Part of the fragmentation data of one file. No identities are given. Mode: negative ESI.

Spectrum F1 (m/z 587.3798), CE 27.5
strong (>30%): 128.992 587.380
medium (5-30%): 57.033 59.012 68.024 71.012 78.958 85.028 101.023 126.995 151.075 152.082 152.995 169.086 187.097 255.232 331.139 349.150

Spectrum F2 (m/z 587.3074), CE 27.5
strong (>30%): 59.013 291.197
medium (5-30%): 71.013 71.049 85.028 101.023 253.093 292.201
weak (<5%): 89.023 97.065 113.023 146.082 171.101 197.118 219.138 225.113 277.123 527.281

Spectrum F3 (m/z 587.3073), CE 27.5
strong (>30%): 59.012 87.008 89.023
medium (5-30%): 71.013 73.028 85.028 88.039 96.959 101.023 113.023 121.028 126.995 128.992 135.044 171.102 197.117 483.296 501.307

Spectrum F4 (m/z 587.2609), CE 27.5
strong (>30%): 277.217 505.257
medium (5-30%): 78.958 152.995 278.221 506.259
weak (<5%): 96.968 227.032 267.012

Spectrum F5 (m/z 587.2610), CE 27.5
strong (>30%): 277.217 505.257
medium (5-30%): 78.958 152.995 278.221 506.260
weak (<5%): 133.013 227.032 267.014 527.224

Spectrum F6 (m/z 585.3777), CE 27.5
strong (>30%): 273.147
medium (5-30%): 205.159 223.170 235.170 245.116 251.165 253.181 255.136 274.151 291.146 309.207 331.189 585.374
weak (<5%): 69.033 97.028 195.139 233.154 291.197

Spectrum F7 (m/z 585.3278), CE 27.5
strong (>30%): 59.013
medium (5-30%): 71.013 89.023 101.023
weak (<5%): 73.028 85.028 113.023 161.045 201.113 483.299

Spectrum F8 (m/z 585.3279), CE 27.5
strong (>30%): 59.013
medium (5-30%): 71.013
weak (<5%): 73.028 85.028 89.023 101.023 113.023

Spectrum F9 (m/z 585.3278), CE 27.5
strong (>30%): 59.013
medium (5-30%): 71.013 73.028 80.964 85.028 89.023 96.959 101.023 113.023 119.034 126.995 171.102 195.103 465.285 483.294
weak (<5%): 111.008 253.094 255.106

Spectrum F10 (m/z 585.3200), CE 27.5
strong (>30%): 78.958 152.995 171.102 251.165 255.234 269.249 277.217 291.196 293.212
medium (5-30%): 59.012 67.957 71.013 130.109 182.847 195.138 240.040 309.206 508.242

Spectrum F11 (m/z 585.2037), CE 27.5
strong (>30%): 133.050
medium (5-30%): 72.992 75.007
weak (<5%): 134.053

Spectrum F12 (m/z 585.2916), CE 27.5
strong (>30%): 59.013 71.013 85.028 113.023
medium (5-30%): 73.028 83.013 89.023 96.959 101.023 108.081 111.008 119.034 152.071 161.045 190.050 387.157 517.185 549.209

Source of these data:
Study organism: Cucurbita moschata
Acquired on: Q Exactive
Dataset: Reference metabolome of Cucurbita moschata, several tissues, redundant spectra removed
